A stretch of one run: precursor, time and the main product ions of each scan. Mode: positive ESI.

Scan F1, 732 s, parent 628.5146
```
516.460 (100)
489.458 (23)
517.457 (12)
515.539 (9)
474.444 (6)
490.419 (5)
140.039 (4)
611.389 (4)
```

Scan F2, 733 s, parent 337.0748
```
319.300 (100)
292.253 (16)
279.166 (14)
295.071 (12)
291.178 (12)
123.092 (12)
318.698 (8)
301.320 (8)
277.190 (8)
215.168 (8)
265.289 (7)
320.318 (6)
191.202 (6)
259.083 (5)
255.215 (5)
194.998 (5)
281.107 (5)
309.138 (5)
```

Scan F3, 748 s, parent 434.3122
```
417.308 (100)
416.380 (100)
322.987 (67)
376.348 (50)
325.057 (39)
323.949 (39)
321.052 (33)
349.212 (19)
322.009 (18)
379.298 (18)
374.400 (18)
360.366 (14)
384.354 (13)
127.072 (13)
356.194 (13)
335.279 (12)
425.424 (12)
231.109 (12)
```

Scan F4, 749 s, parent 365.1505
```
365.152 (100)
307.261 (8)
149.059 (7)
128.954 (6)
323.294 (6)
347.255 (6)
322.039 (5)
248.796 (4)
170.950 (4)
195.112 (4)
```

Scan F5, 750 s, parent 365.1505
```
347.345 (100)
348.265 (14)
307.301 (14)
329.262 (11)
291.276 (7)
321.237 (7)
235.159 (6)
136.985 (6)
320.293 (6)
295.177 (5)
305.337 (5)
172.957 (5)
239.091 (4)
243.135 (4)
319.323 (4)
125.115 (4)
221.138 (4)
309.237 (3)
```

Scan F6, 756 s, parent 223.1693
```
205.217 (100)
207.051 (37)
153.062 (17)
207.968 (16)
149.041 (15)
151.114 (14)
165.073 (13)
209.023 (13)
139.050 (11)
163.109 (11)
161.113 (10)
84.984 (10)
177.138 (10)
109.140 (10)
99.068 (9)
113.063 (9)
135.030 (9)
195.141 (8)
```

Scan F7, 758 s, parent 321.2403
```
303.210 (100)
321.243 (18)
235.165 (17)
285.219 (11)
263.193 (10)
265.087 (9)
304.257 (8)
209.045 (7)
261.181 (7)
277.069 (6)
304.987 (6)
193.015 (6)
233.065 (6)
293.298 (6)
259.129 (5)
279.092 (5)
251.245 (5)
237.223 (5)
```

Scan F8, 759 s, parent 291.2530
```
273.208 (100)
215.172 (49)
131.063 (27)
165.102 (20)
169.153 (18)
149.119 (17)
89.028 (14)
163.151 (13)
245.224 (12)
147.062 (12)
71.027 (11)
151.135 (10)
249.238 (9)
274.225 (9)
109.077 (8)
179.074 (8)
233.235 (7)
235.131 (7)
```

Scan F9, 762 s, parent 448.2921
```
390.310 (100)
364.309 (45)
430.489 (16)
392.404 (13)
141.171 (12)
431.367 (11)
290.214 (10)
432.214 (9)
289.237 (9)
413.394 (9)
391.233 (8)
440.532 (7)
403.400 (6)
362.950 (6)
195.079 (6)
405.145 (5)
404.276 (5)
422.386 (5)
```

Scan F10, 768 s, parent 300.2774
```
140.144 (100)
263.733 (41)
300.274 (38)
264.236 (10)
141.147 (7)
216.147 (5)
135.081 (4)
136.084 (3)
```

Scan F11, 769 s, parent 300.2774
```
140.035 (100)
283.235 (44)
282.269 (31)
263.790 (29)
291.892 (21)
141.166 (11)
135.089 (10)
240.255 (9)
200.112 (7)
265.299 (5)
123.043 (5)
273.290 (5)
136.145 (4)
226.212 (4)
245.106 (3)
243.021 (3)
```

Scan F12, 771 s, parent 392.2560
```
308.197 (100)
392.251 (65)
374.244 (50)
307.185 (16)
290.183 (7)
306.181 (6)
```

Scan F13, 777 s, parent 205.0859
```
149.186 (100)
163.135 (79)
135.140 (63)
187.168 (40)
108.949 (39)
165.023 (30)
189.042 (21)
95.085 (17)
120.936 (17)
188.139 (16)
164.040 (14)
173.159 (11)
200.119 (10)
111.085 (10)
123.010 (10)
146.909 (9)
161.134 (6)
150.996 (5)
```

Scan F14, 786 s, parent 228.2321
```
210.193 (100)
128.136 (51)
169.044 (27)
110.039 (21)
126.098 (19)
100.057 (18)
125.109 (17)
187.081 (16)
211.127 (15)
152.999 (14)
196.080 (12)
192.053 (9)
201.088 (8)
138.022 (8)
185.212 (7)
111.932 (6)
188.104 (4)
111.143 (4)
```

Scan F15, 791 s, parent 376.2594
```
358.307 (100)
293.237 (76)
359.283 (31)
291.122 (25)
302.268 (18)
209.073 (16)
123.017 (15)
340.171 (12)
349.353 (11)
331.218 (11)
316.250 (10)
287.282 (9)
259.154 (9)
149.051 (9)
292.094 (8)
256.148 (8)
245.273 (8)
237.220 (7)
```

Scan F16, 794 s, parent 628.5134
```
516.515 (100)
489.496 (42)
611.510 (15)
517.481 (11)
474.532 (10)
515.550 (9)
526.525 (6)
544.403 (6)
490.551 (5)
140.080 (4)
527.288 (4)
610.487 (3)
342.402 (3)
```

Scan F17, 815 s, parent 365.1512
```
347.275 (100)
305.355 (16)
307.253 (10)
243.220 (9)
162.892 (9)
303.277 (7)
279.207 (6)
309.162 (5)
250.231 (5)
318.369 (5)
348.070 (4)
201.113 (4)
207.123 (4)
291.185 (4)
266.122 (3)
253.114 (3)
132.949 (3)
```

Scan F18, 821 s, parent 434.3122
```
417.396 (100)
171.090 (53)
416.384 (48)
323.028 (31)
321.036 (28)
324.843 (22)
321.998 (21)
378.295 (21)
185.092 (17)
376.288 (15)
377.339 (15)
277.303 (13)
418.440 (10)
350.316 (9)
346.417 (9)
372.190 (9)
181.166 (9)
329.243 (8)
```

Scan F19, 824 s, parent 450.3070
```
392.405 (100)
391.184 (53)
432.443 (34)
433.424 (19)
365.097 (10)
362.430 (9)
387.044 (9)
195.164 (7)
184.088 (7)
388.130 (6)
320.201 (6)
164.081 (6)
372.412 (5)
424.287 (5)
314.281 (5)
406.103 (5)
404.459 (4)
414.686 (4)
```

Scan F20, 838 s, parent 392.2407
```
308.196 (100)
374.244 (48)
307.185 (37)
306.181 (12)
290.182 (11)
364.250 (3)
289.179 (3)
```

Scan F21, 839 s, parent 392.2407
```
374.266 (100)
308.172 (42)
307.157 (11)
290.153 (11)
309.143 (5)
306.160 (5)
```

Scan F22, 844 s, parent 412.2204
```
355.151 (100)
356.158 (75)
412.221 (71)
313.152 (21)
257.090 (4)
369.215 (3)
```

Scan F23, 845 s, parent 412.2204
```
356.204 (100)
355.170 (34)
369.224 (14)
313.148 (8)
357.195 (6)
```

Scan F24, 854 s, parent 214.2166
```
158.123 (100)
197.149 (85)
196.174 (74)
157.090 (39)
85.101 (32)
179.191 (19)
97.125 (16)
156.111 (16)
177.218 (14)
127.106 (14)
186.229 (14)
71.057 (9)
149.160 (9)
127.944 (8)
158.969 (5)
139.184 (5)
138.173 (5)
```

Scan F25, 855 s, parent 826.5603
```
627.641 (100)
725.694 (27)
222.048 (11)
641.716 (9)
605.636 (8)
728.779 (5)
```

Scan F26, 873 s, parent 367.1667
```
349.321 (100)
309.106 (76)
307.269 (27)
331.357 (23)
245.221 (20)
350.283 (15)
339.301 (15)
340.192 (14)
321.384 (13)
303.174 (12)
263.232 (12)
211.042 (11)
249.144 (9)
153.063 (8)
251.188 (8)
285.311 (8)
335.353 (7)
163.166 (7)
```

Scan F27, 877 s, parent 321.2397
```
303.330 (100)
263.156 (29)
219.161 (22)
156.089 (22)
198.042 (20)
123.076 (18)
275.319 (17)
279.235 (17)
285.264 (14)
243.285 (13)
261.247 (12)
277.203 (12)
193.171 (10)
138.969 (10)
237.147 (9)
149.106 (9)
223.177 (8)
163.128 (8)
```

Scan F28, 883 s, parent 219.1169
```
90.984 (100)
141.115 (39)
201.138 (18)
163.100 (18)
149.077 (17)
191.220 (15)
135.077 (15)
159.072 (8)
178.092 (6)
161.049 (4)
```

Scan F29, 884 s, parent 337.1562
```
319.274 (100)
301.317 (15)
195.161 (11)
149.036 (10)
263.154 (9)
209.130 (8)
179.111 (8)
151.129 (8)
167.103 (8)
191.140 (6)
291.301 (6)
320.056 (6)
295.297 (6)
193.007 (5)
281.302 (5)
147.180 (5)
283.209 (5)
261.321 (4)
```

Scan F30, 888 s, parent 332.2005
```
315.205 (100)
314.306 (97)
148.986 (43)
287.335 (39)
272.292 (38)
290.109 (35)
297.275 (23)
248.127 (21)
275.173 (20)
286.145 (20)
128.952 (20)
303.898 (19)
269.209 (18)
121.102 (17)
227.120 (17)
255.995 (16)
276.206 (16)
209.155 (16)
```

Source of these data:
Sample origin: Homo sapiens
Instrument: LTQ Orbitrap Velos
Preparation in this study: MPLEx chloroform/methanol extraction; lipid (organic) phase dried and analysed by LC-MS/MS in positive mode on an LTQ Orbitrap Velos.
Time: 0 hours
Treatment: MERS-CoV delta4b mutant infection
Material: Calu-3 2B4 cells
Method: lipidomics, positive mode
Study: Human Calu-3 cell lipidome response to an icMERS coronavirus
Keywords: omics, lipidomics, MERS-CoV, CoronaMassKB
